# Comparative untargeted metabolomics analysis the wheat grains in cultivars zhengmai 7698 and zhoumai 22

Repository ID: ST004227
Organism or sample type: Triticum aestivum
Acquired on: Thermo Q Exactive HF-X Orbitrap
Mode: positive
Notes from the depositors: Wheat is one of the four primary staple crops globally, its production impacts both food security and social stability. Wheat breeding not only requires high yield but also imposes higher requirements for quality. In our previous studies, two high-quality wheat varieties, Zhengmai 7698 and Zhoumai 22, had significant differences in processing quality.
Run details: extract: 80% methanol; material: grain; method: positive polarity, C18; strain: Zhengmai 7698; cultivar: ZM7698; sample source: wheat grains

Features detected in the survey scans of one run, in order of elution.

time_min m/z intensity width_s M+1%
2.66 205.988 4.3e6 82 -
2.77 136.062 1.8e7 10 -
2.77 142.050 4.2e6 21 -
2.77 188.056 3.5e6 19 -
2.83 115.039 4.9e6 26 -
2.90 136.076 2.0e7 15 9
2.90 165.055 1.3e7 17 12
2.90 119.049 5.5e6 15 9
2.90 147.044 5.1e6 17 -
2.92 149.961 2.1e7 11 3
2.93 136.062 2.0e7 11 -
3.02 149.961 2.2e7 7 -
3.03 136.062 2.2e7 6 -
3.04 132.958 2.8e7 6 -
3.10 132.958 2.8e7 3 -
3.10 149.961 2.2e7 5 4
3.21 330.138 3.9e6 15 18
3.23 136.062 2.7e7 10 -
3.24 149.961 2.3e7 8 -
3.28 139.039 4.5e6 28 -
3.32 132.958 2.8e7 4 -
3.32 149.961 2.2e7 3 -
3.37 123.044 1.2e7 7 -
3.37 132.958 2.7e7 5 -
3.40 118.086 2.7e7 6 -
3.41 129.055 3.5e6 11 -
3.42 133.105 8.7e6 43 -
3.44 149.961 2.4e7 8 -
3.44 319.116 3.4e6 22 -
3.48 118.086 2.4e7 2 -
3.48 166.047 5.4e6 52 -
3.52 269.108 1.1e7 18 9
3.52 290.086 4.2e6 16 -
3.53 118.087 2.4e7 2 -
3.53 123.044 1.2e7 4 -
3.54 144.066 3.8e6 59 -
3.62 118.086 2.4e7 8 -
3.62 123.044 1.2e7 6 -
3.63 158.974 1.2e7 172 -
3.67 149.961 2.3e7 3 -
3.69 139.039 4.3e6 7 -
3.72 149.961 2.3e7 6 -
3.74 139.039 4.2e6 2 -
3.75 136.062 1.5e7 6 -
3.75 176.985 1.1e7 169 -
3.76 118.086 2.2e7 6 -
3.76 123.044 1.2e7 7 -
3.83 139.039 4.3e6 6 -
3.86 149.961 2.4e7 7 -
3.90 118.943 1.4e7 134 -
3.95 123.044 1.3e7 11 -
3.95 139.039 4.2e6 6 -
3.97 118.086 2.2e7 2 -
3.99 136.062 2.3e7 13 -
4.00 118.943 1.4e7 35 -
4.00 139.039 4.4e6 4 -
4.04 136.062 2.7e7 3 -
4.04 118.086 2.2e7 12 -
4.04 136.953 1.4e7 151 -
4.07 252.109 2.3e7 20 11
4.12 149.961 2.3e7 2 -
4.12 284.099 5.7e6 14 11
4.13 152.057 1.4e7 16 6
4.17 143.034 4.3e6 3 -
4.25 149.961 2.4e7 5 -
4.26 144.998 5.2e6 178 -
4.28 143.034 4.3e6 16 -
4.29 123.044 1.3e7 23 -
4.31 149.961 2.3e7 7 -
4.36 132.958 2.8e7 7 -
4.39 132.958 2.7e7 2 -
4.39 149.961 2.2e7 2 -
4.41 102.971 3.9e6 189 -
4.43 149.961 2.1e7 3 -
4.45 116.986 6.9e6 29 -
4.48 150.969 2.6e7 13 -
4.50 159.013 7.0e6 188 -
4.53 123.044 1.2e7 48 -
4.53 155.070 1.1e7 39 -
4.55 143.034 4.4e6 43 -
4.56 160.076 3.4e6 11 -
4.57 104.964 6.3e6 205 -
4.58 191.000 6.2e6 195 -
4.61 290.086 1.3e7 5 10
4.61 268.104 5.8e6 6 11
4.65 203.151 1.7e7 7 9
4.66 144.066 4.1e6 10 -
4.67 243.050 5.3e6 5 -
4.67 318.079 4.7e6 4 26
4.68 619.185 2.2e7 5 26
4.68 614.229 5.4e6 5 28
4.68 128.071 4.4e6 13 -
4.69 168.063 1.2e7 7 7
4.69 191.118 1.0e7 237 12
4.69 166.985 8.6e6 40 -
4.69 168.980 3.5e6 39 -
4.70 196.003 2.0e7 37 -
4.70 196.131 6.2e6 10 10
4.70 123.081 5.6e6 10 -
4.71 194.118 1.7e7 11 11
4.72 190.050 1.2e7 5 13
4.72 173.029 8.4e6 39 -
4.72 325.089 3.6e6 7 20
4.72 162.055 3.4e6 5 -
4.73 811.248 5.5e6 8 33
4.73 273.095 3.7e6 18 -
4.74 717.109 3.5e6 6 36
4.75 646.187 2.4e7 4 62
4.75 654.172 1.8e7 4 51
4.75 140.047 1.7e7 7 8
4.75 231.065 1.3e7 5 14
4.75 153.041 1.2e7 5 -
4.75 249.076 1.2e7 5 18
4.75 289.090 9.6e6 6 8
4.75 141.055 9.3e6 6 9
4.75 711.167 7.2e6 4 30
4.75 147.044 6.9e6 5 -
4.75 356.019 6.2e6 6 16
4.75 109.029 6.2e6 5 -
4.75 959.289 6.1e6 3 88
4.75 653.670 5.3e6 4 -
4.75 967.275 5.1e6 3 78
4.75 325.113 4.8e6 5 -
4.75 303.107 4.4e6 5 -
4.75 161.060 4.2e6 5 -
4.75 137.060 3.6e6 40 -
4.76 177.055 1.5e7 5 12
4.76 189.055 1.1e7 5 9
4.76 165.055 9.2e6 5 10
4.76 192.042 7.2e6 5 -
4.76 179.070 6.2e6 5 -
4.76 638.198 4.0e6 4 71
4.76 541.085 3.6e6 6 -
4.77 275.110 5.9e6 7 -
4.78 429.137 5.3e6 7 21
4.79 482.187 7.2e6 6 20
4.79 297.097 6.5e6 5 16
4.79 661.192 5.3e6 4 54
4.79 237.076 4.0e6 5 -
4.79 669.178 3.7e6 4 55
4.79 108.081 3.5e6 14 -
4.79 503.117 3.4e6 5 29
4.80 674.250 2.7e7 5 29
4.80 437.163 2.5e7 8 17
4.80 342.191 1.3e7 5 20
4.80 348.089 1.2e7 5 35
4.80 139.039 1.1e7 5 8
4.80 178.123 7.8e6 8 15
4.80 287.110 6.0e6 7 16
4.80 293.186 5.9e6 5 15
4.80 695.182 5.5e6 6 31
4.80 711.138 4.7e6 4 33
4.82 517.153 8.8e6 14 22
4.82 282.120 6.9e6 5 -
4.82 449.163 4.0e6 5 -
4.84 219.128 1.6e7 5 8
4.85 592.235 3.8e6 6 32
4.86 463.179 1.3e7 5 21
4.86 198.076 3.5e6 5 -
4.88 301.126 2.5e7 5 13
4.88 215.139 4.8e6 10 -
4.89 118.979 2.6e7 47 3
4.89 327.050 4.7e6 5 -
4.89 347.095 3.6e6 7 -
4.90 435.297 1.8e7 5 25
4.90 140.068 1.8e7 20 6
4.90 319.100 1.7e7 5 12
4.90 136.990 1.3e7 39 -
4.90 284.086 4.8e6 7 -
4.90 448.145 3.9e6 5 17
4.91 118.087 2.1e7 57 -
4.91 122.097 1.1e7 9 9
4.91 177.102 4.3e6 5 -
4.91 160.076 4.0e6 10 -
4.91 125.039 4.0e6 47 -
4.95 245.100 7.9e6 6 10
4.96 351.109 9.1e6 6 14
4.96 322.213 8.4e6 5 22
4.96 513.162 8.2e6 7 20
4.96 213.110 5.4e6 7 -
4.96 271.115 4.9e6 13 -
4.96 391.121 3.9e6 8 -
4.96 247.129 3.6e6 7 -
4.97 355.100 1.9e7 5 14
4.97 333.116 4.5e6 12 -
4.97 511.146 4.3e6 9 24
4.99 199.156 2.0e7 5 11
4.99 315.105 1.4e7 7 13
4.99 180.063 9.5e6 6 -
4.99 515.138 8.4e6 5 25
4.99 413.142 4.5e6 6 -
5.00 188.068 1.6e7 5 8
5.00 103.055 1.4e7 5 15
5.00 131.049 1.1e7 6 9
5.00 135.081 9.8e6 5 -
5.00 149.060 9.1e6 7 13
5.00 793.235 7.4e6 9 34
5.00 109.065 6.4e6 7 -
5.00 107.050 5.3e6 10 -
5.00 192.063 5.1e6 6 -
5.00 118.065 4.5e6 7 -
5.00 210.050 3.8e6 6 -
5.00 353.084 3.5e6 6 -
5.00 182.079 3.5e6 5 -
5.01 359.146 1.1e7 5 20
5.01 328.223 8.6e6 5 19
5.01 545.148 4.2e6 5 22
5.01 367.113 4.1e6 5 -
5.01 266.011 3.7e6 7 -
5.02 284.149 7.9e6 5 13
5.02 150.128 5.4e6 6 -
5.02 287.110 4.5e6 7 -
5.02 515.174 3.7e6 5 -
5.02 225.076 3.6e6 6 -
5.04 217.105 1.1e7 10 9
5.04 384.115 7.1e6 5 -
5.04 626.229 5.0e6 8 31
5.04 221.092 5.0e6 5 -
5.04 382.171 4.6e6 6 -
5.05 330.116 1.7e7 5 13
5.05 496.142 1.4e7 5 23
5.05 308.134 1.1e7 5 11
5.05 451.179 4.6e6 14 19
5.05 324.079 4.6e6 5 24
5.05 162.055 4.5e6 9 -
5.06 273.121 1.6e7 7 12
5.06 202.108 9.9e6 5 9
5.06 290.091 7.9e6 5 14
5.06 184.097 5.7e6 5 -
5.06 128.071 4.6e6 7 -
5.06 547.289 4.3e6 4 34
5.06 427.121 4.1e6 7 22
5.06 264.082 3.9e6 5 -
5.06 132.045 3.4e6 7 -
5.07 251.139 1.2e7 5 15
5.07 185.042 7.3e6 9 -
5.07 555.318 7.0e6 5 34
5.07 693.221 5.3e6 7 42
5.08 303.105 1.5e7 8 13
5.08 252.073 1.2e7 7 11
5.08 368.120 8.7e6 5 -
5.09 405.137 1.9e7 7 17
5.10 151.005 1.3e7 61 -
5.10 130.098 1.2e7 7 -
5.10 391.104 1.1e7 5 34
5.10 355.114 4.3e6 5 -
5.10 377.096 3.4e6 5 -
5.11 383.095 1.5e7 5 16
5.11 147.044 1.0e7 9 11
5.11 235.144 8.2e6 7 15
5.11 235.058 6.2e6 6 -
5.11 675.211 5.6e6 7 30
5.11 154.050 5.0e6 5 -
5.11 213.076 3.8e6 9 -
5.11 230.043 3.6e6 5 -
5.12 383.229 1.2e7 5 20
5.12 270.165 6.6e6 5 35
5.12 393.286 6.1e6 5 27
5.12 136.112 5.2e6 11 -
5.12 273.135 4.3e6 5 -
5.12 375.239 4.1e6 5 -
5.12 191.071 4.1e6 6 -
5.12 349.260 3.8e6 5 -
5.13 561.305 1.1e7 6 34
5.13 365.088 7.1e6 5 -
5.13 403.122 5.6e6 5 15
5.14 185.081 2.7e7 5 9
5.14 569.334 1.2e7 5 33
5.14 667.286 9.9e6 4 47
5.14 526.213 6.6e6 5 26
5.14 667.035 6.2e6 5 124
5.14 335.124 6.1e6 8 16
5.14 645.200 5.7e6 8 32
5.14 243.086 4.7e6 8 -
5.14 889.044 4.5e6 4 110
5.14 335.077 3.7e6 5 -
5.14 353.134 3.6e6 10 -
5.15 323.172 2.7e7 5 15
5.15 164.034 2.1e7 5 8
5.15 261.131 1.7e7 5 13
5.15 265.068 1.1e7 5 11
5.15 512.138 9.3e6 5 20
5.15 265.155 8.5e6 5 -
5.15 825.243 5.3e6 5 34
5.15 547.143 4.5e6 5 23
5.15 413.142 3.6e6 5 -
5.16 387.192 1.8e7 5 22
5.16 231.128 1.2e7 4 9
5.16 476.134 9.2e6 5 22
5.16 339.107 7.1e6 6 19
5.16 528.167 7.0e6 6 20
5.17 229.155 2.2e7 8 12
5.17 541.153 9.7e6 6 -
5.17 638.775 4.2e6 5 59
5.17 638.524 3.8e6 4 92
5.18 298.097 1.7e7 5 13
5.18 136.062 7.0e6 5 -
5.18 227.053 5.4e6 4 -
5.18 425.105 5.4e6 4 -
5.18 324.106 5.4e6 4 -
5.18 499.142 4.4e6 6 -
5.19 158.097 2.3e7 6 12
5.19 157.084 8.4e6 6 -
5.19 375.116 7.5e6 9 26
5.19 411.090 7.2e6 4 -
5.19 121.029 4.9e6 5 -
5.19 189.124 3.6e6 4 -
5.20 474.118 1.1e7 5 43
5.20 491.137 4.3e6 5 -
5.20 698.717 3.6e6 6 -
5.21 257.090 6.4e6 5 -
5.21 710.241 6.4e6 3 -
5.21 336.108 6.4e6 5 -
5.21 419.118 4.9e6 5 -
5.21 433.132 4.8e6 5 -
5.21 542.151 4.5e6 6 -
5.21 713.276 4.3e6 5 -
5.21 394.164 3.6e6 3 -
5.21 698.517 3.5e6 5 -
5.22 628.187 7.1e6 5 -
5.22 873.145 6.0e6 5 -
5.22 471.111 5.5e6 5 -
5.22 872.894 5.5e6 4 66
5.22 467.189 5.3e6 4 -
5.22 221.530 3.9e6 4 -
5.22 327.071 3.9e6 5 -
5.23 623.208 2.3e7 4 34
5.23 174.092 2.2e7 5 13
5.23 409.186 1.9e7 4 23
5.23 189.068 1.3e7 3 -
5.23 241.105 1.1e7 15 -
5.23 213.171 1.0e7 5 -
5.23 305.022 7.8e6 4 -
5.23 249.061 7.5e6 6 -
5.23 1395.241 7.4e6 5 -
5.23 1394.841 6.3e6 6 -
5.23 235.108 6.3e6 5 -
5.23 289.050 5.7e6 4 -
5.23 558.143 5.4e6 5 -
5.23 381.116 4.8e6 6 -
5.23 710.062 4.4e6 4 -
5.23 996.602 3.8e6 3 -
5.23 653.220 3.8e6 4 -
5.23 1394.441 3.8e6 6 -
5.23 218.081 3.6e6 5 -
5.23 327.142 3.6e6 20 -
5.23 740.250 3.6e6 4 -
5.24 206.095 1.4e7 4 -
5.24 117.070 9.7e6 5 14
5.24 411.126 7.7e6 5 23
5.24 581.150 7.5e6 4 -
5.24 1395.041 6.3e6 8 -
5.24 157.076 4.9e6 5 -
5.24 1173.541 3.6e6 8 -
5.25 221.129 1.8e7 403 15
5.25 697.281 1.1e7 4 43
5.25 221.093 5.0e6 5 -
5.25 453.271 4.4e6 4 -
5.25 256.191 3.4e6 5 -
5.26 369.116 2.4e7 5 17
5.26 419.153 1.6e7 5 19
5.26 188.058 1.3e7 5 -
5.26 475.253 1.2e7 4 21
5.26 425.178 1.2e7 6 18
5.26 802.328 1.0e7 4 44
5.26 529.240 5.7e6 4 -
5.26 321.192 5.6e6 4 -
5.26 205.083 5.5e6 4 -
5.26 337.142 4.9e6 4 -
5.26 996.744 4.8e6 4 -
5.26 543.169 4.0e6 5 -
5.26 609.178 3.9e6 4 -
5.26 253.105 3.6e6 22 -
5.27 342.239 1.1e7 6 16
5.27 1162.369 8.8e6 8 116
5.27 226.069 8.4e6 5 -
5.27 481.132 7.4e6 4 -
5.27 1395.441 6.4e6 8 -
5.27 473.142 4.9e6 5 -
5.27 527.138 4.5e6 5 -
5.27 509.184 4.4e6 6 -
5.27 158.082 4.4e6 6 -
5.27 1162.201 3.8e6 6 290
5.27 183.066 3.7e6 5 -
5.27 583.163 3.5e6 5 -
5.27 560.269 3.4e6 5 -
5.28 331.100 1.0e7 5 -
5.28 454.234 1.0e7 4 29
5.28 513.158 9.4e6 6 -
5.28 295.115 7.2e6 5 -
5.28 695.807 5.5e6 3 43
5.28 579.168 5.4e6 5 30
5.28 427.195 4.7e6 15 -
5.28 439.158 4.5e6 5 -
5.28 555.205 4.1e6 4 -
5.28 484.244 4.1e6 5 -
5.28 302.585 3.9e6 4 31
5.28 695.305 3.5e6 5 67
5.28 433.149 3.5e6 4 -
5.28 455.152 3.4e6 6 -
